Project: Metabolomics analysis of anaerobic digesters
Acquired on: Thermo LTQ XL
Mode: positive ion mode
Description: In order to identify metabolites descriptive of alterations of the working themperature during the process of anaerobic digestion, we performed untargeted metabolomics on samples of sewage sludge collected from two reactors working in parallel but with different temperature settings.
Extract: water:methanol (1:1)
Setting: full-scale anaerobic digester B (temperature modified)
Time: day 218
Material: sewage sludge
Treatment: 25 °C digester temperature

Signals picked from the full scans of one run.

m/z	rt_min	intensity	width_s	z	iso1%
563.147	10.53	1.2e4	9	-	-
521.167	10.54	3.9e4	7	-	-
451.016	10.54	2.1e4	6	-	-
173.787	10.54	1.3e4	5	-	-
80.948	10.56	8.7e4	10	-	-
239.111	10.56	6.0e4	10	-	-
499.186	10.56	3.7e4	8	-	-
246.951	10.56	3.4e4	15	-	-
286.118	10.56	2.7e4	5	-	-
239.095	10.56	2.6e4	7	-	-
239.115	10.56	2.0e4	7	-	-
447.076	10.57	2.6e5	14	1	14
543.150	10.57	3.8e4	8	-	-
261.081	10.57	3.3e4	13	-	-
82.945	10.57	2.6e4	8	-	-
164.948	10.57	2.6e4	9	-	-
165.113	10.57	1.8e4	7	-	-
283.062	10.57	1.7e4	6	-	-
529.078	10.58	1.3e5	12	-	-
381.047	10.58	3.0e4	11	-	-
104.743	10.58	1.5e4	8	-	-
99.360	10.58	1.3e4	10	-	-
611.081	10.60	6.7e4	13	1	31
268.990	10.60	5.8e4	10	-	-
693.085	10.60	4.2e4	13	-	-
128.954	10.60	2.7e4	9	-	-
268.972	10.60	2.7e4	13	-	-
331.077	10.60	1.9e4	12	-	-
367.068	10.61	3.1e4	9	-	-
268.978	10.61	2.8e4	8	-	-
165.010	10.61	2.2e4	8	-	-
625.154	10.61	1.7e4	11	-	-
128.953	10.63	4.7e4	30	-	-
391.103	10.63	1.9e4	11	-	-
269.004	10.64	1.2e5	24	-	-
330.061	10.64	1.8e4	13	-	-
106.045	10.64	1.8e4	10	-	-
298.024	10.64	1.8e4	10	-	-
530.981	10.64	1.6e4	5	-	-
268.991	10.66	1.0e5	12	-	-
106.971	10.66	2.2e4	13	-	-
105.242	10.66	1.8e4	12	-	-
173.787	10.66	1.4e4	6	-	-
375.251	10.66	1.2e4	5	-	-
82.026	10.67	1.0e5	13	-	-
187.008	10.67	3.4e4	30	-	-
90.976	10.67	2.6e4	8	-	-
254.983	10.67	2.4e4	16	-	-
597.010	10.69	2.6e5	21	-	-
104.961	10.69	9.8e4	16	-	-
104.983	10.69	4.2e4	19	-	-
104.997	10.70	1.4e5	10	-	-
435.009	10.70	2.8e4	30	-	-
105.117	10.70	1.8e4	17	-	-
269.008	10.71	3.9e4	11	-	-
105.016	10.71	1.8e4	5	-	-
105.023	10.73	9.5e4	19	-	-
392.095	10.73	1.9e4	9	-	-
268.991	10.74	1.0e5	24	-	-
188.999	10.74	8.2e4	30	-	-
598.013	10.74	4.8e4	13	-	-
105.004	10.74	2.7e4	39	-	-
269.126	10.74	2.3e4	24	-	-
517.012	10.74	2.3e4	9	-	-
64.022	10.74	1.9e4	7	-	-
105.013	10.74	1.8e4	14	-	-
434.008	10.76	1.1e5	24	-	-
271.002	10.76	9.7e4	29	-	-
508.991	10.76	3.0e4	7	-	-
406.073	10.76	2.9e4	21	-	-
269.019	10.76	2.5e4	16	-	-
543.981	10.76	2.5e4	23	-	-
490.963	10.76	2.4e4	30	-	-
194.656	10.76	1.7e4	16	-	-
287.113	10.77	3.7e4	10	-	-
268.871	10.77	2.4e4	30	-	-
180.987	10.77	2.0e4	10	-	-
104.743	10.77	1.6e4	6	-	-
61.310	10.79	2.5e4	21	-	-
66.149	10.79	2.5e4	38	-	-
80.948	10.80	1.3e5	16	-	-
679.015	10.80	1.2e5	20	-	-
162.951	10.80	5.5e4	30	-	-
448.978	10.80	5.0e4	37	-	-
268.984	10.80	4.4e4	16	-	-
165.010	10.80	2.8e4	10	-	-
391.103	10.80	2.0e4	6	-	-
761.018	10.82	5.6e4	16	-	-
353.005	10.82	4.4e4	24	-	-
268.974	10.82	4.1e4	12	-	-
186.980	10.82	4.0e4	23	-	-
65.012	10.82	3.4e4	28	-	-
186.974	10.82	3.2e4	12	-	-
64.008	10.82	3.1e4	7	-	-
240.999	10.82	2.9e4	28	-	-
186.999	10.83	1.9e5	23	-	-
269.008	10.83	5.3e4	34	-	-
268.993	10.85	8.5e4	11	-	-
269.013	10.85	3.4e4	11	-	-
186.976	10.85	2.9e4	17	-	-
244.954	10.86	1.2e5	51	-	-
576.086	10.86	4.1e4	49	-	-
408.960	10.86	4.0e4	23	-	-
187.006	10.86	3.5e4	18	-	-
165.010	10.86	2.9e4	6	-	-
350.995	10.86	2.7e4	14	-	-
529.079	10.86	2.7e4	10	-	-
371.079	10.86	2.1e4	7	-	-
88.075	10.87	5.9e4	33	-	-
413.085	10.87	3.6e4	7	-	-
186.958	10.87	3.6e4	16	-	-
187.032	10.87	2.9e4	19	-	-
615.183	10.87	2.3e4	17	-	-
186.999	10.89	2.2e5	21	-	-
268.993	10.89	1.1e5	10	-	-
351.011	10.89	3.3e4	14	-	-
268.980	10.89	3.0e4	19	-	-
310.099	10.89	2.7e4	20	-	-
204.967	10.89	1.8e4	25	-	-
410.930	10.90	5.8e4	10	-	-
164.948	10.90	2.1e4	12	-	-
198.185	10.90	2.1e4	11	-	-
551.355	10.90	1.7e4	15	-	-
246.923	10.92	1.2e5	12	-	-
134.117	10.92	3.1e4	13	-	-
142.938	10.93	1.9e5	10	-	-
164.920	10.93	1.6e5	13	-	-
186.921	10.93	2.9e4	19	-	-
492.932	10.93	2.7e4	12	-	-
186.977	10.93	2.5e4	24	-	-
104.961	10.95	6.9e4	26	-	-
450.648	10.95	3.9e4	12	-	-
194.655	10.95	1.5e4	89	-	-
597.172	10.96	2.6e4	10	-	-
104.967	10.96	1.5e4	9	-	-
180.894	10.96	1.4e4	10	-	-
104.964	10.96	1.3e4	10	-	-
122.964	10.98	2.5e4	34	-	-
107.967	10.98	1.0e4	6	-	-
80.948	10.99	1.4e5	38	-	-
258.131	10.99	1.2e5	9	-	-
328.927	10.99	8.6e4	12	-	-
268.977	10.99	3.7e4	9	-	-
330.060	10.99	1.7e4	7	-	-
104.989	11.00	1.1e5	10	-	-
287.117	11.00	7.6e4	14	-	-
61.310	11.00	2.2e4	30	-	-
414.077	11.00	1.6e4	19	-	-
274.105	11.02	3.6e4	6	-	-
178.125	11.02	1.3e4	6	-	-
82.945	11.03	4.5e4	27	-	-
105.010	11.03	3.1e4	11	-	-
164.947	11.03	2.3e4	7	-	-
572.967	11.03	1.6e4	8	-	-
226.988	11.05	7.2e4	52	-	-
105.023	11.05	5.9e4	3	-	-
326.957	11.05	3.6e4	46	-	-
331.077	11.05	3.0e4	14	-	-
186.958	11.05	3.0e4	12	-	-
219.017	11.05	2.3e4	3	-	-
268.979	11.05	1.8e4	20	-	-
181.028	11.05	1.7e4	19	-	-
456.967	11.05	1.7e4	9	-	-
292.959	11.06	5.4e4	50	-	-
106.996	11.06	2.7e4	3	-	-
187.032	11.08	2.5e4	9	-	-
79.989	11.11	4.1e5	10	-	-
331.081	11.11	5.9e4	19	-	-
374.963	11.11	3.9e4	4	-	-
62.060	11.11	2.2e4	15	-	-
241.102	11.11	1.2e4	6	-	-
494.083	11.14	1.1e5	58	-	-
523.302	11.14	1.6e4	5	-	-
344.984	11.15	8.7e4	71	-	-
74.096	11.15	2.7e4	24	-	-
165.010	11.15	2.3e4	11	-	-
173.787	11.15	2.0e4	61	-	-
186.992	11.16	1.1e5	8	-	-
268.992	11.16	4.7e4	15	-	-
246.951	11.16	4.3e4	8	-	-
332.074	11.16	3.7e4	28	-	-
308.103	11.16	2.8e4	6	-	-
186.979	11.16	1.5e4	7	-	-
128.953	11.18	5.4e4	37	-	-
62.981	11.18	3.1e4	36	-	-
530.981	11.18	2.6e4	24	-	-
391.103	11.18	2.3e4	19	-	-
286.120	11.18	1.9e4	7	-	-
134.117	11.18	1.4e4	9	-	-
412.081	11.19	2.1e5	66	-	-
615.185	11.19	2.7e4	14	-	-
495.086	11.19	2.1e4	21	-	-
121.974	11.19	2.0e4	17	-	-
460.622	11.19	1.6e4	7	-	-
299.044	11.19	1.2e4	8	-	-
93.809	11.21	1.7e4	42	-	-
105.001	11.22	2.6e4	17	-	-
451.151	11.22	2.3e4	25	-	-
453.135	11.22	1.6e4	9	-	-
508.990	11.24	2.4e4	25	-	-
